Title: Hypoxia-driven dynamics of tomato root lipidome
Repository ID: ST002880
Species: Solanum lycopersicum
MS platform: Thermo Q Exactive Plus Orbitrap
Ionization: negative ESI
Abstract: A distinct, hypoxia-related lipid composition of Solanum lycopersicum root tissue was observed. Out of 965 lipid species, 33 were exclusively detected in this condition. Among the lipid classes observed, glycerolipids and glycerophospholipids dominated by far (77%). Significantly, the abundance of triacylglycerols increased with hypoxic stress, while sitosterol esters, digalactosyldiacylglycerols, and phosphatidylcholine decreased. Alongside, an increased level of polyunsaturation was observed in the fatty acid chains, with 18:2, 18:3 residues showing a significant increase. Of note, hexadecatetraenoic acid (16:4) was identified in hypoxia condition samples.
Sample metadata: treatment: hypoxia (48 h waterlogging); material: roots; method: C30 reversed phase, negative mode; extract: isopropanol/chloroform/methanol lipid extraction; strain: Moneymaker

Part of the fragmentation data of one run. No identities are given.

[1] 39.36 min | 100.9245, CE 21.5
70.0744|77
100.9246|999

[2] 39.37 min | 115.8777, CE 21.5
71.0647|64
99.9244|999
115.8810|49

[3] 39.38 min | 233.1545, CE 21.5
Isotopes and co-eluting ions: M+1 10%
76.9505|11
98.8856|11
171.1310|10
177.8119|12
188.9414|27
233.1542|999

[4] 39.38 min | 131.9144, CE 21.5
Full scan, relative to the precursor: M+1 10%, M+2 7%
99.9243|67
100.9321|62
115.9194|999

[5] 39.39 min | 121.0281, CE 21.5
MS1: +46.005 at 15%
94.0284|47
100.9253|42
109.0431|50
121.0282|999

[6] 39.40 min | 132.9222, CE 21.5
69.8797|38
100.9322|94
115.9194|999
116.9196|40
132.9222|192

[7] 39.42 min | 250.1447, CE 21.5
71.0624|69
71.0677|117
71.0713|74
71.0746|39
103.9188|44
250.1448|999

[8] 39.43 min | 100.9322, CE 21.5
99.9243|272
100.8982|7
100.9246|231
100.9321|999
100.9630|5

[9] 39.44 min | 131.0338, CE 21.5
68.0410|26
70.8888|135
85.0641|69
87.0437|202
98.9374|77
99.9245|283
113.0232|30
113.9249|999
131.0337|88

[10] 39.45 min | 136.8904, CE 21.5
70.0434|89
70.0475|12
93.0331|82
136.8906|999

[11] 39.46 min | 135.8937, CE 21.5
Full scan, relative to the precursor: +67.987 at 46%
70.0486|163
70.0530|194
91.0991|42
93.0331|56
99.9246|57
135.8935|999

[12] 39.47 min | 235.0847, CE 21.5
90.9321|503
102.9326|316
103.9188|647
128.9839|407
134.8936|687
145.0160|956
145.9304|360
146.9584|704
199.8505|999
227.0394|375
